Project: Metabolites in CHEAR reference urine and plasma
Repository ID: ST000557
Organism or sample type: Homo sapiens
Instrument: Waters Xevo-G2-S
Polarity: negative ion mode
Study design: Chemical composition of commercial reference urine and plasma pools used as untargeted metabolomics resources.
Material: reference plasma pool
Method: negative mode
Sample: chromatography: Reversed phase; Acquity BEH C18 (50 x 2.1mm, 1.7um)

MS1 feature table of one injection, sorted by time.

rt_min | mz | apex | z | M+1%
0.79 | 209.008 | 4.6e3 | - | -
0.79 | 671.030 | 3.8e3 | - | -
0.83 | 375.025 | 1.0e4 | - | -
0.83 | 448.115 | 7.6e3 | - | -
0.83 | 412.995 | 4.9e3 | - | -
0.83 | 129.057 | 4.3e3 | - | -
0.84 | 867.057 | 3.3e3 | - | -
0.86 | 809.043 | 4.1e3 | - | -
0.86 | 523.017 | 3.7e3 | - | -
0.86 | 367.008 | 3.4e3 | - | -
0.86 | 871.041 | 3.0e3 | - | -
0.86 | 547.028 | 2.7e3 | - | -
0.86 | 250.986 | 2.4e3 | - | -
0.88 | 397.006 | 1.3e4 | - | -
0.88 | 415.014 | 4.4e3 | - | -
0.88 | 317.001 | 3.8e3 | - | -
0.88 | 339.018 | 2.3e3 | - | -
0.89 | 373.007 | 7.7e3 | - | -
0.89 | 300.998 | 6.1e3 | - | -
0.89 | 447.006 | 5.8e3 | - | -
0.89 | 176.999 | 5.5e3 | - | -
0.89 | 915.051 | 3.7e3 | - | -
0.89 | 761.057 | 3.6e3 | - | -
0.89 | 349.012 | 3.5e3 | - | -
0.89 | 743.030 | 3.3e3 | - | -
0.89 | 697.025 | 3.3e3 | - | -
0.89 | 315.005 | 3.2e3 | - | -
0.89 | 815.052 | 3.1e3 | - | -
0.89 | 687.004 | 2.9e3 | - | -
0.89 | 114.020 | 2.9e3 | - | -
0.89 | 330.988 | 2.7e3 | - | -
0.91 | 290.993 | 4.8e3 | - | -
0.91 | 439.000 | 4.6e3 | - | -
0.91 | 425.015 | 4.6e3 | - | -
0.91 | 137.025 | 4.4e3 | - | -
0.91 | 701.033 | 4.0e3 | - | -
0.91 | 613.034 | 4.0e3 | - | -
0.91 | 923.052 | 4.0e3 | - | -
0.91 | 577.021 | 3.8e3 | - | -
0.91 | 691.037 | 3.6e3 | - | -
0.91 | 667.018 | 3.4e3 | - | -
0.91 | 551.042 | 3.3e3 | - | -
0.91 | 733.049 | 3.2e3 | - | -
0.91 | 509.001 | 3.1e3 | - | -
0.91 | 913.048 | 3.0e3 | - | -
0.91 | 955.063 | 3.0e3 | - | -
0.91 | 263.105 | 2.9e3 | - | -
0.91 | 252.996 | 2.9e3 | - | -
0.91 | 461.011 | 2.9e3 | - | -
0.91 | 699.030 | 2.6e3 | - | -
0.93 | 322.999 | 4.6e3 | - | -
0.93 | 555.020 | 4.1e3 | - | -
0.93 | 549.033 | 3.7e3 | - | -
0.93 | 665.029 | 3.6e3 | - | -
0.93 | 617.012 | 3.2e3 | - | -
0.93 | 747.029 | 3.1e3 | - | -
0.93 | 869.030 | 3.1e3 | - | -
0.93 | 278.151 | 3.0e3 | - | -
0.93 | 743.057 | 2.9e3 | - | -
0.93 | 897.027 | 2.7e3 | - | -
0.93 | 599.039 | 2.4e3 | - | -
0.93 | 795.022 | 2.2e3 | - | -
0.94 | 383.008 | 5.5e3 | - | -
0.94 | 338.998 | 5.5e3 | - | -
0.94 | 515.018 | 5.4e3 | - | -
0.94 | 353.007 | 5.0e3 | - | -
0.94 | 362.999 | 4.9e3 | - | -
0.94 | 386.998 | 4.6e3 | - | -
0.94 | 753.033 | 4.6e3 | - | -
0.94 | 575.010 | 4.2e3 | - | -
0.94 | 585.026 | 4.1e3 | - | -
0.94 | 683.013 | 3.8e3 | - | -
0.94 | 573.001 | 3.6e3 | - | -
0.94 | 597.034 | 3.5e3 | - | -
0.94 | 615.009 | 3.4e3 | - | -
0.94 | 537.014 | 3.2e3 | - | -
0.94 | 981.070 | 2.9e3 | - | -
0.94 | 823.050 | 2.9e3 | - | -
0.94 | 789.050 | 2.7e3 | - | -
0.94 | 87.009 | 2.4e3 | - | -
0.97 | 417.005 | 5.0e3 | - | -
0.97 | 488.995 | 4.9e3 | - | -
0.97 | 679.015 | 4.8e3 | - | -
0.97 | 262.994 | 4.6e3 | - | -
0.97 | 517.011 | 4.1e3 | - | -
0.97 | 240.992 | 4.0e3 | - | -
0.97 | 811.046 | 4.0e3 | - | -
0.97 | 551.032 | 3.9e3 | - | -
0.97 | 525.012 | 3.9e3 | - | -
0.97 | 604.998 | 3.6e3 | - | -
0.97 | 677.026 | 3.5e3 | - | -
0.97 | 282.993 | 3.4e3 | - | -
0.97 | 593.001 | 3.4e3 | - | -
0.97 | 302.983 | 3.2e3 | - | -
0.97 | 1035.034 | 2.9e3 | - | -
0.97 | 825.022 | 2.8e3 | - | -
0.97 | 769.041 | 2.6e3 | - | -
0.97 | 739.011 | 2.5e3 | - | -
0.97 | 1033.058 | 2.3e3 | - | -
0.97 | 791.011 | 2.3e3 | - | -
0.97 | 1059.037 | 2.2e3 | - | -
0.98 | 403.004 | 5.6e3 | - | -
0.98 | 364.987 | 5.3e3 | - | -
0.98 | 268.984 | 4.6e3 | - | -
0.98 | 531.001 | 4.3e3 | - | -
0.98 | 729.036 | 4.2e3 | - | -
0.98 | 366.989 | 4.2e3 | - | -
0.98 | 803.033 | 3.7e3 | - | -
0.98 | 220.985 | 3.6e3 | - | -
0.98 | 281.007 | 3.5e3 | - | -
0.98 | 497.022 | 3.5e3 | - | -
0.98 | 641.013 | 3.2e3 | - | -
0.98 | 715.050 | 3.1e3 | - | -
0.98 | 833.016 | 3.1e3 | - | -
0.98 | 921.053 | 3.0e3 | - | -
0.98 | 231.003 | 2.5e3 | - | -
0.98 | 869.058 | 2.1e3 | - | -
1.00 | 180.878 | 9.8e3 | - | -
1.00 | 298.998 | 6.5e3 | - | -
1.00 | 337.002 | 4.9e3 | - | -
1.00 | 390.986 | 4.6e3 | - | -
1.00 | 450.997 | 4.3e3 | - | -
1.00 | 269.002 | 4.2e3 | - | -
1.00 | 176.997 | 4.1e3 | - | -
1.00 | 597.006 | 3.7e3 | - | -
1.00 | 611.007 | 3.5e3 | - | -
1.00 | 248.996 | 3.4e3 | - | -
1.00 | 510.999 | 3.4e3 | - | -
1.00 | 501.006 | 3.3e3 | - | -
1.00 | 745.013 | 3.3e3 | - | -
1.00 | 362.986 | 3.2e3 | - | -
1.00 | 635.015 | 3.0e3 | - | -
1.00 | 440.985 | 2.6e3 | - | -
1.02 | 228.991 | 5.5e3 | - | -
1.02 | 348.991 | 4.7e3 | - | -
1.02 | 603.012 | 4.6e3 | - | -
1.02 | 361.009 | 4.4e3 | - | -
1.02 | 579.016 | 4.3e3 | - | -
1.02 | 392.986 | 4.2e3 | - | -
1.02 | 380.988 | 3.9e3 | - | -
1.02 | 473.011 | 3.8e3 | - | -
1.02 | 252.991 | 3.8e3 | - | -
1.02 | 463.007 | 3.6e3 | - | -
1.02 | 486.989 | 3.5e3 | - | -
1.02 | 292.984 | 3.0e3 | - | -
1.02 | 899.050 | 2.9e3 | - | -
1.02 | 903.032 | 2.9e3 | - | -
1.02 | 631.038 | 2.8e3 | - | -
1.02 | 389.016 | 2.6e3 | - | -
1.02 | 542.995 | 2.4e3 | - | -
1.03 | 264.990 | 6.6e3 | - | -
1.03 | 202.995 | 5.5e3 | - | -
1.03 | 747.041 | 4.2e3 | - | -
1.03 | 535.010 | 4.1e3 | - | -
1.03 | 416.988 | 3.8e3 | - | -
1.03 | 283.004 | 3.7e3 | - | -
1.03 | 623.009 | 3.7e3 | - | -
1.03 | 395.016 | 3.5e3 | - | -
1.03 | 538.996 | 3.4e3 | - | -
1.03 | 715.013 | 3.2e3 | - | -
1.03 | 963.057 | 2.6e3 | - | -
1.05 | 455.009 | 7.2e3 | - | -
1.05 | 144.992 | 6.4e3 | - | -
1.05 | 161.987 | 5.3e3 | - | -
1.05 | 350.985 | 4.7e3 | - | -
1.05 | 551.002 | 4.4e3 | - | -
1.05 | 387.008 | 4.2e3 | - | -
1.05 | 524.995 | 4.1e3 | - | -
1.05 | 414.986 | 3.8e3 | - | -
1.05 | 581.004 | 3.6e3 | - | -
1.05 | 845.028 | 3.6e3 | - | -
1.05 | 230.983 | 3.2e3 | - | -
1.05 | 725.043 | 3.1e3 | - | -
1.05 | 929.044 | 3.0e3 | - | -
1.05 | 611.036 | 2.9e3 | - | -
1.05 | 883.020 | 2.8e3 | - | -
1.05 | 431.022 | 2.7e3 | - | -
1.05 | 1019.059 | 2.6e3 | - | -
1.05 | 532.993 | 2.4e3 | - | -
1.05 | 657.048 | 2.4e3 | - | -
1.07 | 340.996 | 9.0e3 | - | -
1.07 | 328.993 | 6.7e3 | - | -
1.07 | 423.002 | 6.4e3 | - | -
1.07 | 501.023 | 4.4e3 | - | -
1.07 | 727.031 | 4.3e3 | - | -
1.07 | 541.023 | 4.0e3 | - | -
1.07 | 335.003 | 3.9e3 | - | -
1.07 | 761.020 | 3.8e3 | - | -
1.07 | 438.988 | 3.8e3 | - | -
1.07 | 637.006 | 3.6e3 | - | -
1.07 | 715.032 | 3.3e3 | - | -
1.07 | 655.033 | 3.2e3 | - | -
1.07 | 879.024 | 3.2e3 | - | -
1.07 | 426.989 | 3.1e3 | - | -
1.07 | 365.000 | 3.0e3 | - | -
1.07 | 973.042 | 2.9e3 | - | -
1.07 | 721.024 | 2.7e3 | - | -
1.07 | 640.994 | 2.7e3 | - | -
1.07 | 827.050 | 2.5e3 | - | -
1.07 | 305.014 | 2.5e3 | - | -
